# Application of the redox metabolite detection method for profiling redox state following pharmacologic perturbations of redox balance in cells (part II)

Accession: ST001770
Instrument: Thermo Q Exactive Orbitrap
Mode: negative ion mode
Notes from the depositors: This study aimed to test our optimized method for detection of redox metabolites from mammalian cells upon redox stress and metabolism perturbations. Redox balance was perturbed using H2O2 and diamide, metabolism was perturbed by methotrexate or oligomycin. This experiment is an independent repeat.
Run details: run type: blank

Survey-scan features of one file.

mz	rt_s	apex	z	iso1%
242.873	788	3.8e4	-	-
234.872	789	6.3e4	-	-
236.871	790	4.1e4	-	-
73.029	792	3.8e5	-	-
239.872	792	4.3e4	-	-
256.911	792	4.2e4	-	-
132.868	794	4.0e4	-	-
143.108	799	6.2e5	-	-
90.971	801	3.2e5	-	-
115.076	801	3.0e5	-	-
91.022	803	5.0e5	-	-
306.898	803	3.8e4	-	-
94.981	814	1.1e6	-	-
91.022	814	4.8e5	-	-
253.145	814	4.4e4	-	-
90.971	816	3.2e5	-	-
115.076	816	2.9e5	-	-
128.997	821	2.1e5	-	-
143.108	823	6.0e5	-	-
73.030	823	3.8e5	-	-
121.030	825	7.2e5	-	-
91.022	825	5.4e5	-	-
227.916	825	3.7e4	-	-
115.076	827	3.1e5	-	-
73.030	830	4.2e5	-	-
91.022	832	5.6e5	1	4
156.943	834	3.2e5	-	-
90.971	845	3.3e5	-	-
91.022	849	5.5e5	-	-
94.981	854	1.0e6	-	-
143.108	856	5.9e5	-	-
91.022	856	5.4e5	-	-
90.971	856	3.0e5	-	-
121.030	860	8.3e5	-	-
115.077	865	3.1e5	-	-
154.948	869	5.0e4	-	-
166.054	871	4.5e5	-	-
90.971	871	3.1e5	-	-
128.035	878	2.9e5	-	-
128.997	878	2.1e5	-	-
279.233	878	1.5e5	-	-
282.252	878	5.6e4	-	-
116.929	880	1.3e5	-	-
91.022	882	5.0e5	-	-
73.030	884	4.1e5	-	-
121.030	889	7.8e5	-	-
194.906	889	1.1e5	-	-
280.874	895	4.1e4	-	-
314.886	897	4.5e4	-	-
96.978	897	3.8e4	-	-
90.971	900	3.0e5	-	-
115.076	900	3.0e5	-	-
121.030	902	6.5e5	-	-
94.993	902	1.8e5	-	-
118.952	902	4.7e4	-	-
166.054	904	4.4e5	-	-
78.959	908	5.0e4	-	-
121.030	917	6.6e5	-	-
90.971	917	3.1e5	-	-
136.950	919	4.5e4	-	-
152.927	919	3.9e4	-	-
143.108	924	5.7e5	-	-
73.030	924	5.5e5	1	4
94.981	928	9.9e5	-	-
90.971	928	3.0e5	-	-
96.970	928	1.7e5	-	-
96.978	935	4.1e4	-	-
128.997	941	2.0e5	-	-
140.966	941	1.8e5	-	-
94.981	943	9.1e5	-	-
143.108	943	6.0e5	-	-
91.022	943	5.6e5	-	-
176.942	943	8.3e4	-	-
192.920	943	5.1e4	-	-
166.054	948	4.1e5	-	-
94.993	948	2.0e5	-	-
115.077	950	2.9e5	-	-
100.986	952	2.7e5	-	-
74.994	952	2.0e5	-	-
121.030	954	5.9e5	-	-
143.108	961	5.5e5	-	-
90.971	961	3.0e5	-	-
138.020	963	9.3e4	-	-
121.030	965	5.6e5	-	-
128.035	972	3.0e5	-	-
115.076	974	3.0e5	-	-
328.926	974	7.9e4	-	-
100.986	976	2.3e5	-	-
89.024	976	1.9e5	-	-
91.022	978	4.9e5	-	-
96.978	978	4.1e4	-	-
73.030	981	3.7e5	-	-
143.108	985	5.8e5	-	-
100.986	985	2.6e5	-	-
94.993	985	2.4e5	-	-
406.903	987	4.4e4	-	-
96.970	1000	1.8e5	-	-
128.997	1000	1.8e5	-	-
94.981	1007	8.8e5	-	-
90.971	1007	2.9e5	-	-
115.076	1009	3.0e5	-	-
91.022	1011	4.9e5	-	-
94.993	1011	2.6e5	-	-
94.981	1013	8.5e5	-	-
172.971	1020	1.0e5	-	-
74.994	1022	1.6e5	-	-
115.076	1029	2.8e5	-	-
100.986	1031	2.5e5	-	-
154.960	1031	7.0e4	-	-
314.887	1031	3.9e4	-	-
90.971	1035	2.9e5	-	-
94.993	1042	3.2e5	-	-
91.022	1044	5.3e5	-	-
73.029	1044	4.1e5	-	-
250.948	1044	1.3e5	-	-
121.030	1051	5.3e5	-	-
143.108	1055	5.8e5	-	-
91.022	1057	5.0e5	-	-
94.981	1059	8.7e5	-	-
89.024	1059	2.1e5	-	-
128.035	1062	3.3e5	-	-
73.030	1064	4.4e5	1	5
254.919	1064	9.0e4	-	-
94.993	1079	3.3e5	-	-
134.986	1086	4.4e4	-	-
94.981	1088	8.4e5	-	-
91.022	1088	5.2e5	-	-
128.035	1088	3.4e5	-	-
115.076	1088	3.0e5	-	-
94.993	1097	3.5e5	-	-
73.030	1099	4.1e5	-	-
156.909	1105	1.1e5	-	-
143.108	1108	5.4e5	-	-
115.076	1108	2.8e5	-	-
91.022	1114	5.0e5	1	4
94.993	1116	3.3e5	-	-
121.030	1119	4.0e5	-	-
91.022	1123	5.6e5	-	-
73.030	1123	4.1e5	-	-
115.076	1123	2.9e5	-	-
100.986	1125	4.0e5	-	-
94.993	1125	3.8e5	-	-
140.966	1125	1.3e5	-	-
247.912	1125	4.7e4	-	-
90.971	1127	2.2e5	-	-
412.850	1127	3.7e4	-	-
115.076	1134	3.0e5	-	-
248.928	1134	4.7e4	-	-
250.920	1138	5.1e4	-	-
288.887	1138	4.5e4	-	-
100.986	1141	7.3e5	-	-
264.908	1141	5.1e4	-	-
235.134	1141	3.7e4	-	-
122.968	1145	6.2e5	-	-
91.022	1145	5.3e5	-	-
94.993	1145	3.7e5	-	-
115.076	1145	3.1e5	-	-
140.978	1145	2.1e5	-	-
506.833	1145	1.5e5	-	-
394.852	1145	1.0e5	-	-
306.922	1145	9.7e4	-	-
144.976	1145	9.3e4	-	-
336.889	1145	9.2e4	-	-
434.844	1145	8.2e4	-	-
356.885	1145	8.1e4	-	-
344.878	1145	8.0e4	-	-
304.901	1145	4.7e4	-	-
370.873	1145	4.6e4	-	-
416.843	1145	3.9e4	-	-
312.011	1145	3.7e4	-	-
100.986	1147	8.7e5	-	-
89.024	1147	2.3e5	-	-
367.883	1147	1.4e5	-	-
418.867	1147	1.1e5	1	31
347.886	1148	1.2e5	1	8
372.894	1148	9.2e4	-	-
438.866	1148	5.5e4	-	-
312.914	1149	1.4e5	-	-
612.799	1149	1.2e5	-	-
291.895	1149	1.1e5	-	-
397.860	1149	6.5e4	-	-
458.859	1149	5.3e4	-	-
500.815	1149	4.8e4	-	-
436.845	1149	4.2e4	-	-
400.869	1150	5.9e5	1	6
188.939	1151	9.6e5	1	3
334.897	1151	6.6e5	1	5
294.904	1151	6.2e5	1	4
162.960	1151	5.2e5	-	-
440.861	1151	2.7e5	-	-
206.950	1151	2.5e5	-	-
266.929	1151	1.3e5	-	-
268.925	1151	1.2e5	-	-
303.903	1151	9.9e4	2	22
364.874	1151	8.8e4	-	-
286.923	1151	8.7e4	1	13
184.968	1151	8.4e4	-	-
524.831	1151	5.8e4	-	-
824.730	1151	4.5e4	-	-
328.880	1153	1.3e5	-	-
